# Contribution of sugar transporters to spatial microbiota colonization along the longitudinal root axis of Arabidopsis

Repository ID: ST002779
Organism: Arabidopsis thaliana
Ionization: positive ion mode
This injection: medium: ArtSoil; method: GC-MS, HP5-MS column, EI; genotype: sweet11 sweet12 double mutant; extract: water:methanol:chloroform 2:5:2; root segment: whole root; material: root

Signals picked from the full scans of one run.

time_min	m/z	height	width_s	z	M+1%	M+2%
8.66	147.1	4.6e5	2	1	16	11
8.66	205.1	1.8e5	2	1	24	-
8.66	117.0	7.2e4	2	1	17	-
8.66	103.0	6.0e4	2	-	-	-
8.66	177.0	4.9e4	2	-	-	-
8.66	179.0	4.6e4	2	1	22	-
8.66	105.0	2.8e4	2	-	-	-
8.66	163.0	2.3e4	2	1	20	-
8.66	87.0	1.7e4	2	-	-	-
8.66	300.1	3.2e6	2	-	-	-
8.66	314.1	2.5e6	2	1	26	14
8.66	301.1	1.8e6	2	1	17	5
8.66	73.1	1.5e6	2	1	9	7
8.66	283.0	7.4e5	2	1	24	15
8.66	207.0	5.9e5	2	1	21	17
8.66	133.0	4.3e5	2	1	19	-
8.66	193.0	4.2e5	2	1	19	21
8.66	191.0	3.3e5	2	1	20	-
8.66	211.0	2.9e5	2	1	15	9
8.66	225.0	2.8e5	2	1	18	-
8.66	135.0	1.6e5	2	1	12	29
8.66	131.0	1.2e5	2	-	-	-
8.66	189.0	1.0e5	2	1	23	-
8.66	269.0	9.4e4	2	1	23	13
8.66	227.0	9.2e4	2	1	15	8
8.66	151.0	8.8e4	2	1	11	13
8.66	221.1	8.1e4	2	1	22	19
8.66	115.0	6.3e4	2	-	-	-
8.66	119.0	6.0e4	2	-	-	-
8.66	181.0	5.7e4	2	1	14	23
8.66	253.0	4.0e4	2	1	22	-
8.66	121.0	3.8e4	2	1	10	29
8.66	267.0	3.8e4	2	1	27	-
8.66	165.0	3.6e4	2	1	19	-
8.66	255.0	3.2e4	2	1	20	11
8.66	132.1	2.4e4	2	-	-	-
8.66	166.9	2.1e4	2	1	15	12
8.66	197.0	1.7e4	2	1	15	-
8.66	61.0	1.5e4	2	1	9	-
8.83	180.0	1.7e4	1	1	21	7
8.87	158.1	7.0e4	1	1	15	5
8.92	142.1	2.2e4	1	1	19	8
9.02	174.1	7.0e4	1	1	19	8
9.04	148.1	3.6e4	2	-	-	-
9.04	247.1	2.4e4	1	-	-	-
9.04	149.0	1.8e4	2	-	-	-
9.09	341.0	3.9e4	2	1	34	24
9.10	429.1	2.2e4	1	1	33	28
9.14	71.1	2.0e4	2	-	-	-
9.33	184.0	2.1e4	2	1	12	7
9.38	245.1	1.6e4	1	1	25	12
9.45	221.1	2.4e4	1	1	23	16
9.51	75.0	4.9e4	2	-	-	-
9.51	132.0	1.8e4	1	-	-	-
9.51	73.1	7.7e4	2	1	10	-
9.51	215.1	6.9e4	1	1	18	6
9.51	131.1	2.8e4	2	-	-	-
9.51	115.1	3.3e5	1	1	9	14
9.51	97.1	3.1e5	1	1	9	4
9.51	129.1	1.4e5	1	-	-	-
9.51	69.1	1.0e5	1	-	-	-
9.51	111.1	7.3e4	1	1	10	27
9.51	128.1	6.5e4	1	-	-	-
9.51	109.1	6.5e4	1	-	-	-
9.51	72.1	4.3e4	1	-	-	-
9.51	71.1	4.0e4	1	-	-	-
9.51	83.1	3.0e4	1	-	-	-
9.51	87.1	2.6e4	1	1	11	21
9.51	85.1	2.1e4	2	-	-	-
9.51	84.1	1.9e4	1	-	-	-
9.52	145.1	3.5e5	1	1	10	-
9.52	127.1	1.9e5	1	-	-	-
9.52	201.2	2.4e4	1	1	14	3
9.52	114.1	2.0e4	1	-	-	-
9.60	119.0	4.8e4	1	1	9	2
9.60	91.1	1.9e4	2	1	9	-
9.60	193.0	8.1e4	1	1	18	5
9.60	149.1	6.0e4	2	1	15	7
9.60	204.1	5.2e5	1	1	19	9
9.60	218.1	3.1e5	1	1	19	9
9.60	73.1	1.8e5	2	1	10	-
9.60	100.0	6.0e4	2	1	15	7
9.60	188.1	5.1e4	1	-	-	-
9.60	278.1	3.5e4	1	1	27	14
9.60	306.1	2.2e4	1	1	31	16
9.60	189.1	1.9e4	2	-	-	-
9.60	133.0	1.9e4	2	-	-	-
9.60	116.0	1.8e4	2	-	-	-
9.65	156.1	3.8e4	1	1	15	5
9.72	141.1	2.9e4	1	1	15	-
9.83	201.1	2.1e4	1	1	19	6
9.90	218.1	2.0e5	1	-	-	-
9.90	219.1	1.9e5	1	1	25	10
9.90	73.1	1.6e5	2	1	10	-
9.90	117.1	1.0e5	1	1	12	6
9.90	291.1	7.8e4	2	-	-	-
9.90	292.1	4.5e4	2	-	-	-
9.90	101.1	4.3e4	1	-	-	-
9.90	128.1	2.5e4	2	-	-	-
9.90	129.0	2.3e4	2	-	-	-
9.90	100.1	2.1e4	2	-	-	-
9.90	293.1	2.0e4	1	1	30	6
9.90	131.0	1.8e4	2	-	-	-
9.90	203.1	1.7e4	1	-	-	-
9.90	202.1	1.7e4	1	-	-	-
9.91	71.1	6.8e4	1	-	-	-
9.91	85.1	5.3e4	1	1	13	10
9.91	99.1	1.6e4	2	-	-	-
9.99	73.1	7.8e4	2	-	-	-
9.99	221.1	1.1e5	2	1	23	13
9.99	281.0	4.1e4	2	1	29	26
9.99	267.0	2.6e4	1	1	25	17
9.99	355.1	2.4e4	1	1	38	28
10.04	201.2	2.5e4	2	1	17	7
10.22	73.1	6.6e4	2	1	12	-
10.22	160.1	5.9e4	1	1	14	5
10.22	130.0	2.8e4	2	-	-	-
10.22	117.0	1.9e4	2	-	-	-
10.22	116.1	1.7e4	2	-	-	-
10.39	218.1	2.0e4	2	1	22	9
10.46	243.1	1.7e4	1	1	22	9
10.78	155.1	6.6e4	2	1	14	5
10.89	281.0	3.3e4	2	1	28	18
10.92	73.1	2.4e5	2	1	9	-
10.92	117.0	1.5e4	2	1	16	19
10.93	147.1	2.9e5	2	1	16	10
10.93	233.1	1.2e5	2	1	20	9
10.93	245.1	6.3e4	2	1	20	11
10.93	189.1	4.7e4	2	-	-	-
10.93	190.1	4.0e4	2	-	-	-
10.93	133.0	3.6e4	2	-	-	-
10.93	191.1	3.3e4	2	1	22	9
10.93	175.0	2.8e4	2	1	19	18
10.93	335.1	2.5e4	2	1	31	16
10.93	307.1	2.0e4	2	1	31	16
10.93	265.1	1.9e4	2	1	28	15
10.93	101.0	1.9e4	2	-	-	-
10.93	217.0	1.7e4	2	1	25	19
10.93	131.0	1.6e4	2	-	-	-
11.03	117.1	2.9e4	2	1	17	8
11.03	116.1	2.0e4	2	-	-	-
11.11	159.1	1.3e5	2	1	16	5
11.11	73.1	8.3e4	2	1	10	-
11.11	155.1	6.9e4	2	1	12	5
11.11	83.1	6.8e4	2	1	8	-
11.11	97.1	6.2e4	2	1	9	7
11.11	75.0	5.1e4	2	-	-	-
11.11	143.1	3.9e4	2	1	15	24
11.11	215.1	3.8e4	2	-	-	-
11.11	69.0	3.1e4	2	-	-	-
11.11	117.0	2.7e4	2	1	12	10
11.11	139.1	2.4e4	2	1	13	30
11.11	213.1	1.9e4	2	-	-	-
11.11	231.1	1.8e4	2	1	20	8
11.11	125.1	1.8e4	2	-	-	-
11.11	111.1	1.7e4	2	1	15	-
11.11	127.0	1.6e4	2	1	16	-
11.11	216.1	4.7e4	2	1	24	6
11.11	245.1	4.1e4	2	1	24	7
11.23	176.1	3.6e4	2	1	18	11
11.23	217.1	2.5e4	2	-	-	-
11.25	232.1	5.9e5	2	1	21	9
11.25	218.1	1.1e5	2	1	20	9
11.25	100.1	7.7e4	2	1	13	7
11.25	202.0	4.8e4	2	1	20	23
11.25	188.1	4.6e4	2	-	-	-
11.25	117.0	2.3e4	2	-	-	-
11.25	149.0	1.9e4	4	1	13	7
11.25	216.1	1.7e4	2	-	-	-
11.25	306.1	1.7e4	2	1	31	15
11.25	73.1	2.7e5	3	1	11	-
11.25	133.0	2.1e4	3	-	-	-
11.27	156.1	7.3e5	2	1	13	5
11.27	258.1	8.3e4	2	1	21	9
11.27	230.1	6.5e4	2	1	20	-
11.28	84.0	4.6e4	2	1	10	-
11.33	174.1	2.2e5	2	1	19	8
11.33	304.1	7.1e4	2	1	30	15
11.39	117.0	2.6e4	2	1	15	10
11.39	231.1	1.6e4	2	1	20	8
11.39	157.1	1.6e4	2	1	16	-
11.39	173.1	5.1e4	2	1	21	7
11.39	155.1	3.8e4	2	-	-	-
11.39	97.1	3.5e4	2	1	10	22
11.39	229.1	1.9e4	2	1	22	-
11.39	159.0	1.8e4	2	1	15	8
11.39	245.1	1.7e4	2	1	23	8
11.40	314.1	2.3e4	2	1	31	14
11.46	278.2	3.6e4	2	1	25	7
11.46	263.2	2.2e5	2	1	23	6
11.62	207.0	3.0e4	2	1	20	11
11.63	221.1	7.7e4	1	1	24	14
11.63	295.1	2.1e4	1	1	30	18
11.69	217.1	2.1e4	2	1	20	-
11.79	383.2	2.7e4	2	1	30	10
11.79	363.1	2.2e4	2	1	21	7
11.80	148.1	2.2e5	2	1	16	-
11.80	174.1	9.8e4	2	1	14	6
11.80	133.1	1.9e4	2	-	-	-
11.93	159.1	2.9e4	2	1	16	9
12.04	239.0	2.3e4	1	1	26	11
12.04	342.1	3.2e4	1	1	34	15
12.18	73.1	1.3e5	2	1	11	-
12.18	156.1	6.1e4	2	1	18	17
12.18	84.0	2.5e4	2	-	-	-
12.18	129.1	2.0e4	2	-	-	-
12.18	133.0	1.6e4	2	-	-	-
12.18	246.1	4.4e5	2	1	22	10
12.18	128.1	8.7e4	2	-	-	-
12.18	230.1	4.4e4	2	1	23	15
12.18	348.1	3.6e4	2	1	30	16
12.18	218.1	2.0e4	2	1	26	12
12.18	100.1	1.6e4	2	-	-	-
12.18	363.2	1.6e4	2	1	32	19
12.28	218.1	2.6e4	2	1	22	10
12.28	192.1	1.5e4	2	-	-	-
12.33	188.1	4.0e4	2	1	21	14
12.33	216.1	1.7e4	2	-	-	-
12.50	355.1	4.2e4	2	1	36	23
12.67	73.1	1.2e5	2	1	13	-
12.67	231.1	9.0e4	2	1	25	11
12.67	116.1	8.8e4	2	-	-	-
12.67	132.1	5.0e4	2	-	-	-
12.67	188.1	4.4e4	2	-	-	-
12.67	141.1	4.3e4	2	1	17	10
12.67	131.0	2.4e4	2	-	-	-
12.67	218.1	2.1e4	2	1	26	12
12.67	117.1	2.0e4	2	-	-	-
12.67	100.0	1.7e4	2	-	-	-
12.67	202.0	1.7e4	2	-	-	-
12.82	103.0	1.6e4	2	1	15	-
12.86	173.1	6.8e4	2	1	15	7
12.86	156.1	4.3e4	2	-	-	-
12.86	155.1	3.5e4	2	-	-	-
12.90	268.1	1.9e4	2	1	25	13
12.90	199.1	5.6e4	1	1	17	6
12.91	277.2	2.5e4	2	1	24	9
12.96	97.1	1.8e4	2	-	-	-
12.97	84.1	3.2e4	2	-	-	-
12.97	156.1	2.4e4	2	-	-	-
13.02	100.1	1.8e4	2	-	-	-
13.04	204.1	7.7e4	2	1	21	9
13.04	73.1	7.7e4	2	-	-	-
13.04	217.1	7.5e4	2	1	22	9
13.04	333.2	2.2e4	1	1	31	14
13.08	221.1	4.3e4	2	1	23	14
13.08	295.1	1.9e4	2	1	33	18
13.08	207.0	1.8e4	2	1	23	15
13.25	73.1	2.9e5	2	1	10	-
13.25	156.1	8.0e4	2	-	-	-
13.25	204.1	7.0e4	2	-	-	-
13.25	126.1	2.8e4	2	-	-	-
13.25	131.0	2.6e4	3	-	-	-
13.25	191.1	2.1e4	2	1	21	12
13.25	157.1	2.0e4	2	-	-	-
13.25	344.2	2.0e4	1	-	-	-
13.25	190.1	1.9e4	2	-	-	-
13.25	130.0	1.9e4	3	-	-	-
13.25	345.2	1.7e4	1	-	-	-
13.26	147.0	3.7e5	2	1	17	9
13.26	227.1	2.3e5	1	1	25	14
13.26	217.1	2.2e5	2	-	-	-
13.26	203.1	1.7e5	1	-	-	-
13.26	319.1	1.3e5	2	1	28	13
13.26	205.1	1.3e5	2	1	20	12
13.26	317.2	9.0e4	1	1	30	-
13.26	103.1	7.9e4	2	1	11	6
13.26	307.2	6.7e4	2	1	29	15
13.26	218.1	6.7e4	2	-	-	-
13.26	129.1	5.6e4	2	-	-	-
13.26	128.1	4.9e4	2	-	-	-
13.26	189.0	4.8e4	2	-	-	-
13.26	155.1	4.4e4	2	-	-	-
13.26	216.1	4.1e4	1	-	-	-
13.26	117.0	3.4e4	2	1	14	12
13.26	133.0	3.0e4	2	-	-	-
13.26	219.1	2.5e4	2	1	22	-
13.26	188.1	2.4e4	1	-	-	-
13.26	277.1	1.9e4	2	1	32	17
13.26	243.1	1.9e4	2	-	-	-
13.26	332.1	1.7e4	2	-	-	-
13.26	127.0	1.6e4	251	-	-	-
13.27	186.1	1.7e4	2	-	-	-
13.42	117.1	2.0e4	2	-	-	-
13.51	243.1	1.5e4	2	-	-	-
13.52	292.1	1.7e4	2	1	33	14
13.52	217.1	3.1e4	2	-	-	-
13.52	333.1	1.8e4	2	1	37	21
13.52	205.1	2.9e4	2	1	20	24
13.53	357.1	3.3e4	2	1	24	14
13.53	299.1	3.3e4	2	1	28	-
13.56	156.1	6.3e5	2	1	15	5
13.56	229.1	3.5e4	2	-	-	-
13.56	100.0	2.4e4	2	-	-	-
13.56	139.1	2.3e4	2	-	-	-
13.56	204.1	2.3e4	2	-	-	-
13.56	116.0	1.8e4	2	-	-	-
13.56	273.1	1.8e4	2	1	27	13
13.56	115.0	1.6e4	2	-	-	-
13.56	73.1	2.7e5	2	1	12	-
13.56	155.1	2.6e5	2	-	-	-
13.56	245.1	2.1e5	2	1	21	9
13.56	75.0	8.8e4	3	1	9	-
13.56	203.1	8.1e4	2	-	-	-
13.56	347.2	5.6e4	2	1	29	16
13.56	131.0	5.2e4	2	-	-	-
13.56	128.1	5.0e4	2	-	-	-
13.56	145.1	3.2e4	2	-	-	-
13.56	126.1	2.8e4	2	-	-	-
13.56	227.1	2.6e4	2	-	-	-
13.56	114.1	2.5e4	2	-	-	-
13.56	130.0	2.0e4	3	-	-	-
13.56	230.1	2.0e4	2	-	-	-
13.56	301.1	2.0e4	2	-	-	-
13.56	362.2	1.9e4	2	1	31	15
13.56	129.1	1.8e4	2	-	-	-
13.56	142.0	1.6e4	2	-	-	-
13.56	133.0	2.5e4	3	-	-	-
13.57	257.1	1.8e4	2	-	-	-
13.57	218.1	7.1e4	2	-	-	-
13.57	232.1	3.1e4	2	1	27	11
13.57	219.1	2.8e4	2	1	18	-
13.57	191.1	1.5e4	1	1	21	14
13.58	217.1	2.6e5	1	-	-	-
13.58	450.3	2.3e4	2	1	47	21
13.58	305.1	1.6e4	1	1	27	-
13.89	355.1	1.6e4	2	1	37	26
13.89	429.1	3.0e4	2	1	40	30
13.97	204.1	3.5e4	2	1	21	11
13.97	191.1	1.7e4	2	1	21	-
14.01	73.1	9.8e4	3	1	11	-
14.01	273.1	1.7e5	2	1	22	10
14.01	375.1	3.9e4	2	1	32	17
14.01	347.1	3.9e4	2	1	30	19
14.01	211.0	2.2e4	2	1	18	17
14.01	465.2	1.9e4	2	1	41	22
14.01	363.1	3.8e4	2	1	32	15
14.09	285.2	2.0e4	2	1	26	7
14.09	117.0	1.8e4	2	-	-	-
14.28	73.1	1.1e5	3	1	10	-
14.28	133.0	1.7e4	2	-	-	-
14.29	173.0	5.6e4	2	1	15	8
14.29	157.0	4.1e4	2	1	17	6
14.29	316.1	3.7e4	2	1	24	11
14.29	290.1	3.3e4	2	1	28	11
14.39	221.1	3.8e4	1	1	22	13
14.39	295.1	1.6e4	2	1	31	20
14.39	245.1	3.4e4	2	-	-	-
14.53	103.0	3.1e4	2	1	13	-
14.53	217.1	3.8e4	2	1	21	-
14.53	307.1	2.9e4	2	1	30	15
14.59	205.1	2.7e4	2	1	22	-
14.59	217.1	4.5e4	3	1	24	29
14.60	73.1	2.4e5	2	1	11	-
14.60	188.1	1.1e5	2	-	-	-
14.60	187.1	8.0e4	2	-	-	-
14.60	243.1	6.6e4	2	1	24	-
14.60	189.1	6.0e4	2	-	-	-
14.60	100.0	5.8e4	2	-	-	-
14.60	201.1	4.2e4	1	-	-	-
14.60	261.1	3.8e4	2	1	29	16
14.60	316.1	3.5e4	1	-	-	-
14.60	171.1	3.0e4	2	-	-	-
14.60	146.1	2.8e4	2	-	-	-
14.60	173.0	2.4e4	2	-	-	-
14.60	245.1	2.1e4	2	-	-	-
14.60	130.0	2.1e4	2	-	-	-
14.60	133.0	1.7e4	2	-	-	-
14.60	190.1	1.7e4	2	-	-	-
14.60	258.1	1.6e4	2	-	-	-
14.60	172.0	1.6e4	2	-	-	-
14.60	331.1	3.1e5	1	1	30	15
14.60	431.2	8.6e4	2	1	41	23
14.60	446.2	8.0e4	2	1	40	23
14.60	357.1	3.0e4	1	1	35	21
14.60	356.2	2.3e4	1	-	-	-
14.60	330.1	2.1e4	1	-	-	-
14.61	103.1	2.5e4	3	1	12	-
14.61	307.1	2.7e4	2	1	30	17
14.64	518.3	1.8e4	2	1	47	29
14.68	191.1	2.3e4	2	1	19	10
14.70	204.1	1.1e5	3	-	-	-
14.75	319.2	1.9e6	2	1	31	15
14.75	205.1	1.3e6	2	1	19	10
14.75	73.1	9.2e5	2	1	9	10
14.75	147.1	8.2e5	2	1	16	10
14.75	160.1	6.5e5	2	1	17	5
14.75	217.1	5.5e5	2	1	22	9
14.75	103.1	2.2e5	2	1	10	17
14.75	157.1	2.0e5	2	1	19	10
14.75	129.0	1.8e5	2	-	-	-
14.75	229.1	1.7e5	2	-	-	-
14.75	117.0	1.5e5	2	1	11	8
14.75	189.1	1.3e5	2	-	-	-
14.75	204.1	1.3e5	2	-	-	-
14.75	133.0	1.2e5	2	1	18	9
14.75	191.1	7.3e4	2	1	19	9
14.75	231.1	6.8e4	2	-	-	-
14.75	364.2	6.3e4	2	-	-	-
14.75	305.1	6.2e4	2	-	-	-
